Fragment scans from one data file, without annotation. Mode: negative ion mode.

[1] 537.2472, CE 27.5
50-100% | 537.247, 309.207
15-50% | 291.197, 251.165, 223.170, 152.995, 78.958
0-15% | 526.573, 310.212, 273.187, 252.169, 251.138, 245.042, 233.154, 227.031, 221.154, 211.133, 207.175, 207.138, 195.138, 171.006, 156.884, 121.065, 97.880, 97.065, 96.968, 71.049, 59.012

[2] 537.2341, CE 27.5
50-100% | 537.234, 451.233, 433.223, 59.013
15-50% | 493.244, 436.210, 274.157, 189.091, 135.044, 113.023, 101.023, 89.023, 85.028, 71.013
0-15% | 519.222, 478.219, 452.237, 434.226, 418.199, 289.181, 271.170, 258.162, 256.147, 174.068, 119.034, 95.013, 83.013, 73.028

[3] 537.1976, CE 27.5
50-100% | 179.070, 177.055, 162.031, 146.036, 89.023, 71.013, 59.013
15-50% | 164.047, 119.034, 113.024, 101.023, 85.028, 78.958, 69.955
0-15% | 195.067, 179.056, 163.037, 161.060, 161.024, 152.995, 147.043, 145.028, 143.045, 143.035, 132.835, 96.959, 87.007, 72.992

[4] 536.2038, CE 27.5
50-100% | 504.178, 460.188, 152.071
15-50% | 536.204, 307.108, 295.109, 253.098, 188.071, 122.060
0-15% | 505.181, 461.191, 296.112, 294.102, 293.093, 279.078, 267.113, 265.098, 245.130, 227.118, 225.103, 211.087, 180.066, 136.076, 134.060, 106.065, 104.049, 80.049, 78.958

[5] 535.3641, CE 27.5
50-100% | 152.995, 78.958
15-50% | 59.013
0-15% | 475.344, 417.300, 399.290, 353.137, 171.006, 150.979, 96.969

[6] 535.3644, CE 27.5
50-100% | 59.013
15-50% | 475.343, 457.332, 152.995, 78.958
0-15% | 476.348, 458.336, 448.219, 381.279, 257.154, 153.998, 96.968, 57.033

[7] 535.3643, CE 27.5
50-100% | 59.013
15-50% | 152.995
0-15% | 475.343, 449.232, 399.291, 78.958

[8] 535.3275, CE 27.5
50-100% | 535.327, 311.223, 241.108, 197.118, 179.107
15-50% | 293.212, 161.096, 151.112, 69.033
0-15% | 517.316, 312.226, 242.111, 223.097, 198.121, 181.122, 180.110, 169.122, 167.010, 153.127, 127.112, 125.096, 123.080, 97.064, 78.958, 71.049, 71.012, 59.012, 57.033

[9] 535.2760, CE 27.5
50-100% | 59.013
15-50% | 161.045, 113.023, 101.023, 85.028, 73.028, 71.013
0-15% | 504.177, 460.188, 373.129, 221.066, 209.030, 191.019, 152.071, 149.045, 147.029, 143.034, 131.034, 126.994, 119.034, 111.008, 89.023, 87.007, 83.013, 72.992, 57.033

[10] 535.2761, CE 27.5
50-100% | 101.023, 73.028
15-50% | 491.286, 449.276, 287.223, 145.013, 134.037, 133.028, 99.008, 83.013, 71.013, 59.013
0-15% | 493.304, 492.291, 431.263, 345.171, 327.160, 211.134, 178.026, 177.019, 137.024, 135.044, 127.003, 113.023, 87.007, 85.028, 72.992, 55.018

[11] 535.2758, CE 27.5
50-100% | 147.065, 75.007
15-50% | 463.125, 281.066, 137.023, 93.033, 72.992, 59.013
0-15% | 504.178, 464.127, 460.188, 415.233, 405.119, 282.069, 209.029, 191.019, 179.056, 161.045, 152.071, 123.044, 119.034, 113.023, 101.023, 89.023, 85.028, 83.013, 73.028, 71.013

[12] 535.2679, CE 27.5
50-100% | 152.995, 78.958
15-50% | 535.268
0-15% | 353.137, 171.006, 96.968, 59.013

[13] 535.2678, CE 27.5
50-100% | 152.995, 78.958
15-50% | 535.267
0-15% | 449.194, 171.006, 96.968, 59.013

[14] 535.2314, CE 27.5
50-100% | 535.230, 152.995
15-50% | 307.191, 235.134, 185.118, 125.096, 121.065, 97.065, 78.958, 71.049, 65.038
0-15% | 443.182, 310.211, 309.207, 289.181, 252.168, 251.165, 245.042, 233.154, 227.032, 224.173, 223.170, 211.134, 209.118, 171.006, 123.080, 119.086, 96.968

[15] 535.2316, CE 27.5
50-100% | 535.231, 307.192, 235.134, 121.065
15-50% | 289.181, 211.133, 209.118, 185.118, 152.995, 125.096, 97.065, 78.958, 71.049, 65.038, 59.013
0-15% | 517.166, 491.287, 308.193, 245.042, 236.137, 191.143, 171.102, 171.006, 119.086, 109.065, 83.049, 69.033, 57.033

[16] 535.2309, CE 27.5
50-100% | 535.231, 152.995
15-50% | 307.191, 289.181, 209.118, 78.958
0-15% | 245.191, 227.032, 225.113, 211.133, 207.102, 191.144, 185.118, 181.122, 171.006, 163.112, 137.096, 125.096, 123.044, 101.023, 97.065, 96.968, 85.028, 83.012, 71.012, 61.987, 59.012, 57.033

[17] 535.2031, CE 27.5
50-100% | 133.050
0-15% | 134.053, 85.028, 75.008, 72.992

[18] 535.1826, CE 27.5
50-100% | 75.007
15-50% | 59.013
0-15% | 329.139, 313.108, 307.079, 306.077, 295.098, 283.098, 265.087, 255.160, 253.088, 173.060, 152.995, 121.028, 108.021, 101.023, 93.033, 85.028, 78.958, 72.992, 71.012

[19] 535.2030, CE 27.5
50-100% | 133.050
15-50% | 72.992
0-15% | 134.053, 75.007, 70.087

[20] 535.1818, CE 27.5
50-100% | 147.065, 75.007
15-50% | 463.124, 281.067, 137.023, 93.033
0-15% | 535.182, 464.126, 405.119, 282.070, 123.044, 113.023, 101.023, 85.028, 72.992, 71.013, 59.012

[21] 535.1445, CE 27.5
50-100% | 61.987
0-15% | 128.992, 101.023, 73.028, 68.024, 59.012

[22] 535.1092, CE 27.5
50-100% | 211.134, 101.023, 73.028, 61.987, 59.013
15-50% | 535.109, 330.038, 315.015, 313.035, 287.019, 271.025, 145.013, 75.007, 71.013
0-15% | 415.233, 345.168, 331.046, 285.040, 183.139, 167.034, 165.019, 134.036, 133.029, 99.008, 89.023, 85.028, 83.013, 72.992

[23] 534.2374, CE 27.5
50-100% | 223.133
15-50% | 152.995, 78.958, 68.024
0-15% | 447.216, 292.086, 224.137, 205.123, 195.138, 179.143, 167.107, 101.060, 96.968, 85.028, 69.033, 61.987, 59.013

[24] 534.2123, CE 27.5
50-100% | 306.076
15-50% | 272.089, 143.045, 128.034, 74.023
0-15% | 534.216, 307.079, 288.066, 254.078, 210.088, 179.045, 177.033, 167.045, 166.098, 160.007, 153.066, 146.045, 141.066, 135.055, 127.050, 123.055, 109.040, 99.055, 87.055, 86.024, 85.028, 82.029, 58.029

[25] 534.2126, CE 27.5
50-100% | 306.076
15-50% | 272.089, 143.045, 128.034
0-15% | 534.211, 307.079, 288.066, 254.078, 210.088, 191.019, 179.045, 177.033, 167.046, 160.006, 153.066, 146.045, 141.066, 135.055, 109.040, 101.070, 99.055, 87.055, 86.023, 85.028, 74.023, 71.013, 59.012, 58.028

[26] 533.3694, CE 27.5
50-100% | 59.013
15-50% | 491.359, 473.348
0-15% | 492.362, 474.351, 347.260, 161.045, 113.023, 101.023, 89.023, 85.028, 83.013, 73.028, 71.013

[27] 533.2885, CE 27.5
50-100% | 365.269
15-50% | 533.289, 199.133
0-15% | 366.273, 347.259, 279.196, 185.021, 167.011, 110.984, 78.958, 59.013

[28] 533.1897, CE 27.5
50-100% | 133.050
0-15% | 145.061, 134.053, 127.050, 93.033, 75.007, 72.992

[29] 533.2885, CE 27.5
50-100% | 365.269
15-50% | 533.288, 199.133
0-15% | 366.273, 347.259, 279.196, 185.021, 167.011, 110.984, 78.958

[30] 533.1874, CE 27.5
50-100% | 133.050
0-15% | 367.165, 270.114, 226.123, 209.030, 120.081, 94.028, 93.033, 85.028, 75.007, 72.992

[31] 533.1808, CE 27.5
50-100% | 126.995, 59.013
15-50% | 99.044, 57.033
0-15% | 244.147, 135.044, 127.998, 125.023, 101.023, 85.028, 71.013, 60.016

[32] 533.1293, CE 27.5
50-100% | 61.987
0-15% | 327.160, 311.019, 128.992, 123.008, 101.023, 85.028, 71.013, 68.024, 59.013

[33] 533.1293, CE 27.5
50-100% | 61.987
0-15% | 533.131, 327.160, 315.050, 314.043, 299.019, 271.025, 128.992, 85.028, 71.013, 68.024, 59.012

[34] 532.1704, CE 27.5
50-100% | 126.995, 68.024
0-15% | 403.117, 179.055, 161.045, 127.998, 119.034, 101.023, 89.023, 85.028, 75.007, 71.013, 59.013

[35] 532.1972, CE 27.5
50-100% | 306.077, 272.089, 143.045, 128.034
15-50% | 254.078, 210.087, 179.046, 160.007, 99.055, 74.023
0-15% | 384.994, 288.066, 185.056, 177.033, 167.046, 153.066, 153.014, 152.011, 147.044, 146.045, 141.066, 135.055, 109.040, 108.021, 101.071, 86.024, 78.958, 58.029

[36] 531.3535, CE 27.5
50-100% | 59.013
0-15% | 489.343, 471.332, 113.023, 101.023, 85.028, 73.028, 71.013

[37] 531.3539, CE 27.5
50-100% | 59.013
0-15% | 489.343, 471.332, 113.023, 101.023, 85.028, 71.013

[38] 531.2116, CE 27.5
50-100% | 96.959
0-15% | 143.045, 98.024, 85.028, 79.956, 78.958, 71.013, 59.012

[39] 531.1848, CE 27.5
50-100% | 325.142, 310.119
15-50% | 189.091, 174.068
0-15% | 531.185, 369.126, 326.146, 311.122, 243.139, 242.131, 188.084, 159.044, 152.995, 135.044, 78.958, 71.012, 59.013

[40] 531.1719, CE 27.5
50-100% | 531.172, 152.011, 108.021
15-50% | 101.060
0-15% | 429.103, 306.077, 163.039, 153.017, 143.045, 128.034, 109.029, 85.028

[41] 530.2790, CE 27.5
50-100% | 223.133
15-50% | 59.012
0-15% | 530.272, 471.330, 294.215, 293.211, 224.137, 205.123, 195.139, 179.143, 167.107, 71.013, 69.033

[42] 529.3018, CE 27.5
50-100% | 529.302, 279.233
15-50% | 249.061
0-15% | 511.290, 447.252, 280.237, 267.072, 231.051, 113.023, 99.007, 95.013, 87.008, 85.028, 78.958, 75.008, 72.992, 71.013, 59.013

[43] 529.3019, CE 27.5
50-100% | 293.212
15-50% | 253.093
0-15% | 294.216, 275.201, 223.134, 195.138, 161.045, 113.023, 101.023, 89.023, 71.012, 59.013

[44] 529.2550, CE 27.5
50-100% | 279.233
15-50% | 447.251
0-15% | 448.253, 280.236, 185.022, 167.011, 152.995, 110.984, 96.959, 78.958, 59.012

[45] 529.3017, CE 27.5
50-100% | 293.212
15-50% | 253.093
0-15% | 294.215, 275.202, 223.133, 195.138, 161.045, 113.023, 101.023, 89.023, 71.013, 59.012

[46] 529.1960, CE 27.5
50-100% | 529.196, 80.964
15-50% | 225.007
0-15% | 299.044, 229.145, 206.996, 164.985, 152.986, 148.990, 136.990, 134.975, 125.023, 122.975, 111.007, 106.979, 101.023, 97.028, 96.959, 94.980, 87.007, 85.028, 79.956, 78.985, 73.028, 71.013, 63.961, 59.012

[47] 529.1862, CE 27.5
50-100% | 96.959
0-15% | 431.221, 194.900, 152.995, 79.956, 78.958

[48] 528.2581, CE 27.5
50-100% | 454.221, 229.144
15-50% | 383.147, 152.995, 78.958, 59.013
0-15% | 468.237, 455.225, 243.160, 242.079, 230.147, 224.069, 211.133, 209.118, 171.102, 168.043, 127.112, 125.096, 125.000

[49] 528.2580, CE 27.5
50-100% | 229.144
15-50% | 454.221, 78.958, 59.013
0-15% | 468.240, 455.225, 383.147, 243.160, 242.080, 230.148, 213.113, 211.134, 185.117, 171.101, 169.123, 168.042, 152.995, 151.112, 138.055, 125.096, 96.968, 61.987, 57.033

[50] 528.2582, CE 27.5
50-100% | 454.221, 229.144
0-15% | 455.224, 242.080, 230.148, 211.134, 209.118, 171.102, 152.995, 127.112, 78.958, 59.013

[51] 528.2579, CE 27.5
50-100% | 454.221, 229.144
15-50% | 78.958, 59.013
0-15% | 455.226, 383.148, 242.079, 230.148, 224.069, 211.134, 209.118, 169.122, 168.042, 152.995, 127.112, 125.096, 61.987

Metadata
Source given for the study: Cucurbita moschata
Acquired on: Q Exactive
Project: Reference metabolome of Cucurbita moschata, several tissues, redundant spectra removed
